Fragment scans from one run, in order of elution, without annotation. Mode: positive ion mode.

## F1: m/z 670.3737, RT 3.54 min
very strong, >70% | 670.374
strong, 30-70% | 89.059; 133.085; 667.901
medium, 10-30% | 177.115; 248.122; 277.096; 315.167; 391.116; 460.751; 659.392; 667.359; 668.392
weak, <10% | 188.108; 209.087; 221.139; 251.191; 265.180; 297.172; 314.100; 337.087; 359.151; 365.142; 378.083; 405.192; 474.178; 549.736; 637.383

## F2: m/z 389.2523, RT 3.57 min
very strong, >70% | 389.250
weak, <10% | 85.064; 125.095; 133.064; 143.091; 145.100; 161.061; 162.069; 167.065; 173.022; 181.051; 182.056; 211.133; 230.149; 231.082; 233.081; 248.093; 255.164; 289.138; 304.070; 317.821; 319.104; 329.146; 331.205; 339.126; 359.292; 369.137; 387.227

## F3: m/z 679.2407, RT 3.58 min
very strong, >70% | 365.135
strong, 30-70% | 337.105; 679.234
medium, 10-30% | 338.104; 366.138
weak, <10% | 133.087; 142.133; 149.057; 166.096; 181.050; 205.145; 254.139; 267.042; 291.132; 303.153; 337.039; 337.194; 351.212; 363.180; 365.096; 365.193; 367.152; 369.128; 407.183; 568.296; 571.402; 639.711; 677.297

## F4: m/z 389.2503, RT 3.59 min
very strong, >70% | 389.251
weak, <10% | 105.036; 147.114; 150.061; 155.108; 158.058; 169.058; 173.092; 176.062; 199.098; 215.021; 234.072; 235.094; 248.007; 254.069; 262.184; 278.119; 281.128; 282.097; 286.144; 296.094; 309.122; 337.103; 360.166; 368.106; 369.140; 370.388; 387.238

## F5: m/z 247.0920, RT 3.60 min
very strong, >70% | 247.093
medium, 10-30% | 130.001; 142.023; 153.053
weak, <10% | 85.063; 105.033; 124.087; 133.024; 135.107; 159.111; 173.130; 185.085; 191.111; 195.012; 202.047; 215.026; 217.119; 220.052; 225.124; 226.101; 229.153; 231.133; 236.081; 237.094; 238.066

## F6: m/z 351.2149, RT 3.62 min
very strong, >70% | 351.213
medium, 10-30% | 349.199
weak, <10% | 105.040; 123.077; 125.025; 125.086; 126.090; 137.062; 151.114; 193.079; 193.120; 197.130; 205.010; 215.101; 229.160; 250.087; 251.136; 251.167; 276.049; 281.100; 293.211; 323.149; 333.139; 333.176; 333.202; 348.726; 349.100; 349.159

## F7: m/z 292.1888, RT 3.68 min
very strong, >70% | 127.110; 189.126; 245.113; 246.186; 276.163
strong, 30-70% | 81.071; 113.034; 119.076; 120.085; 137.102; 149.018; 149.073; 159.109; 163.115; 177.130; 203.045; 209.010; 209.073; 209.156; 215.027; 217.197; 220.053; 233.193; 234.116; 235.102; 237.093; 243.090; 257.181

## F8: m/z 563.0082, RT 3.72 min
very strong, >70% | 337.104
strong, 30-70% | 133.089
medium, 10-30% | 166.090; 221.135; 233.075; 251.164; 265.165; 335.181; 337.053; 338.114; 351.148; 355.118; 399.728; 544.336; 561.260; 561.356
weak, <10% | 142.985; 144.079; 175.129; 182.062; 206.776; 221.115; 251.115; 337.199; 338.080; 355.062; 361.173; 546.810

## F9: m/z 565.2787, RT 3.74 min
very strong, >70% | 337.107
medium, 10-30% | 177.115; 335.182; 338.107
weak, <10% | 87.046; 89.059; 127.161; 133.085; 142.091; 168.107; 188.103; 190.119; 213.122; 251.159; 260.792; 265.164; 295.098; 300.121; 336.184; 337.940; 339.108; 349.158; 355.119; 455.304; 461.288; 562.304; 563.314; 563.367

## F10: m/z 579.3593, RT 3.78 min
very strong, >70% | 337.101
strong, 30-70% | 133.084; 267.149; 338.107
medium, 10-30% | 89.060; 177.110; 190.123; 221.147; 261.112; 265.138; 348.135; 365.139; 471.243; 577.343; 579.355
weak, <10% | 81.075; 145.064; 193.087; 233.092; 237.084; 271.181; 284.162; 324.662; 339.107; 366.143; 367.215; 402.679; 541.335

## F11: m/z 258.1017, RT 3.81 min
very strong, >70% | 163.074; 258.103
strong, 30-70% | 105.034; 179.002
medium, 10-30% | 81.069; 164.080; 165.077; 197.014; 199.136; 215.025; 217.022
weak, <10% | 77.057; 143.075; 146.055; 149.098; 151.027; 157.052; 163.051; 178.947; 181.993; 182.053; 200.223; 202.007; 206.125; 235.957; 236.064; 239.121; 241.136

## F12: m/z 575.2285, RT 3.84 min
very strong, >70% | 337.105
medium, 10-30% | 261.108; 338.108; 365.134
weak, <10% | 262.118; 293.185; 335.185; 337.048; 339.108; 366.133; 407.055; 557.782

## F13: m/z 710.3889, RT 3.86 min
very strong, >70% | 710.393
strong, 30-70% | 365.135
medium, 10-30% | 120.087; 123.039; 165.094; 193.121; 232.095; 261.072; 266.119; 285.089; 293.121; 310.174; 326.165; 363.216; 366.124; 395.193; 459.217; 460.226; 529.218; 540.318; 558.070; 568.640; 585.309; 639.111; 681.375; 693.726; 707.349; 708.378

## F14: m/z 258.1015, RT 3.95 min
very strong, >70% | 258.101
strong, 30-70% | 215.023
medium, 10-30% | 105.033; 163.075; 164.078; 179.001; 197.013; 197.083; 206.090
weak, <10% | 77.060; 117.002; 117.090; 118.096; 145.067; 154.074; 160.990; 161.995; 165.083; 177.069; 185.069; 191.057; 209.064; 216.027; 233.039; 238.085; 239.122; 240.126; 255.057

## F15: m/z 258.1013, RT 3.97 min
very strong, >70% | 215.023; 258.101
strong, 30-70% | 105.033; 197.012; 197.084
medium, 10-30% | 117.091; 160.991; 163.075; 164.078; 179.001; 206.088
weak, <10% | 106.036; 112.991; 118.094; 123.045; 145.065; 154.074; 165.080; 173.050; 189.041; 191.059; 198.013; 207.055; 207.092; 209.066; 216.025; 239.133; 240.133

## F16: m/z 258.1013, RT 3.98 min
very strong, >70% | 258.102
medium, 10-30% | 105.032; 163.075; 164.078; 197.012; 197.084; 206.087; 215.023
weak, <10% | 106.036; 112.992; 117.090; 118.094; 123.041; 145.069; 154.078; 160.991; 165.081; 166.055; 177.068; 179.001; 189.044; 191.057; 209.071; 216.024; 239.126; 240.132; 241.136; 255.052

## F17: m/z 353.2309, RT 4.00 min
very strong, >70% | 353.227
medium, 10-30% | 258.102
weak, <10% | 99.040; 111.078; 118.034; 118.092; 121.067; 125.058; 128.077; 149.099; 149.125; 151.058; 170.111; 173.131; 183.094; 197.017; 201.003; 244.133; 271.109; 282.073; 285.161; 285.888; 295.079; 319.185; 337.060; 351.178; 351.220; 351.279

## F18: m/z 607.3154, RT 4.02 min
very strong, >70% | 387.207; 607.317
strong, 30-70% | 366.137; 369.195
medium, 10-30% | 247.084; 261.109; 262.116; 269.106; 287.117; 309.164; 351.182; 352.187; 365.132; 367.141; 370.194
weak, <10% | 127.040; 130.068; 133.086; 211.059; 229.076; 259.117; 267.155; 273.091; 342.163; 366.202; 371.141; 388.205; 605.347

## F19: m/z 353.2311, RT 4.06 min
very strong, >70% | 353.229
medium, 10-30% | 351.216
weak, <10% | 105.030; 105.070; 121.068; 124.077; 135.082; 160.113; 165.126; 167.076; 175.043; 192.105; 215.021; 229.036; 239.148; 244.099; 249.107; 255.090; 273.103; 284.129; 295.241; 303.184; 307.095; 307.163; 313.095; 335.235; 350.149; 351.183

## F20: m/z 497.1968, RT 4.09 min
very strong, >70% | 261.110
medium, 10-30% | 259.093; 497.197
weak, <10% | 95.050; 139.075; 157.103; 260.090; 262.113; 437.177

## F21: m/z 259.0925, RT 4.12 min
very strong, >70% | 259.095
weak, <10% | 158.099; 166.053; 167.106; 175.033; 178.998; 179.995; 188.902; 225.063; 225.193; 238.135; 239.179; 241.160; 250.038

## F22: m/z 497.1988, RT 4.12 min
very strong, >70% | 259.094; 261.111
strong, 30-70% | 497.198
medium, 10-30% | 260.095; 262.112; 437.177
weak, <10% | 113.088; 115.114; 131.088; 133.102; 157.100; 159.109; 161.104; 163.076; 175.110; 184.102; 209.051; 211.087; 257.116; 261.002; 351.155; 362.209; 377.159; 377.375; 411.155; 438.179; 495.227; 495.274

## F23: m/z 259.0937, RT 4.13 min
very strong, >70% | 259.094
weak, <10% | 163.076

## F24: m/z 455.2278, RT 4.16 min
very strong, >70% | 455.227
strong, 30-70% | 453.281
weak, <10% | 99.045; 123.075; 125.094; 144.109; 149.060; 203.033; 211.099; 222.971; 236.105; 245.094; 245.144; 253.142; 257.159; 267.111; 285.123; 290.259; 300.094; 309.198; 315.060; 334.095; 346.028; 355.256; 367.150; 438.262; 452.726; 453.163

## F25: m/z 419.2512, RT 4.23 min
very strong, >70% | 417.235; 417.265
strong, 30-70% | 81.033; 127.151; 149.065; 155.066; 162.982; 189.119; 209.095; 224.166; 235.116; 253.102; 261.114; 266.994; 385.219; 391.276; 403.224
medium, 10-30% | 109.065; 129.092; 161.098; 163.073; 171.107; 187.146; 203.077; 241.133; 253.141; 345.188; 370.289

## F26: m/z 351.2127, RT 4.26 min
very strong, >70% | 351.213
weak, <10% | 86.096; 95.079; 117.091; 119.090; 124.045; 133.062; 139.180; 147.081; 157.121; 159.972; 169.081; 171.116; 187.971; 193.083; 210.110; 223.083; 258.149; 275.152; 287.064; 293.179; 315.149; 327.033; 333.299; 334.242; 349.127; 349.164; 349.202

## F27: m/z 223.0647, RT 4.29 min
very strong, >70% | 223.062
strong, 30-70% | 207.031; 209.011
medium, 10-30% | 99.081; 108.003; 109.099; 115.066; 137.098; 147.115; 152.126; 159.966; 161.127; 163.021; 170.049; 185.045; 190.995; 193.989; 197.168; 200.889; 201.095; 207.138; 210.010; 211.999; 215.027; 217.062; 219.062

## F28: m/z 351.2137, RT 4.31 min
very strong, >70% | 351.216
medium, 10-30% | 349.195
weak, <10% | 105.041; 109.104; 111.079; 113.094; 119.089; 135.068; 138.065; 139.035; 139.082; 153.131; 155.103; 160.987; 168.993; 197.123; 199.137; 209.109; 232.055; 233.085; 246.124; 251.135; 251.182; 291.099; 292.115; 301.103; 326.023; 329.667

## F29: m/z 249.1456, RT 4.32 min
very strong, >70% | 249.146
medium, 10-30% | 190.083; 241.050
weak, <10% | 101.055; 111.071; 125.098; 135.000; 135.080; 152.036; 156.063; 159.069; 179.108; 197.014; 222.133; 229.072

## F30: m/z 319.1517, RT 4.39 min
very strong, >70% | 319.149
medium, 10-30% | 105.063; 125.054; 143.072; 149.057; 151.071; 161.059; 162.058; 210.113; 219.079; 223.012; 249.095; 255.104; 313.100; 314.105
weak, <10% | 120.080; 136.053; 141.016; 150.065; 162.023; 165.090; 188.923; 262.109; 266.006; 268.066; 298.177; 310.107; 317.123

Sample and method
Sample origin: Homo sapiens
Instrument: maXis
Sample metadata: material: feces
Project: Danone fermentation study
Repository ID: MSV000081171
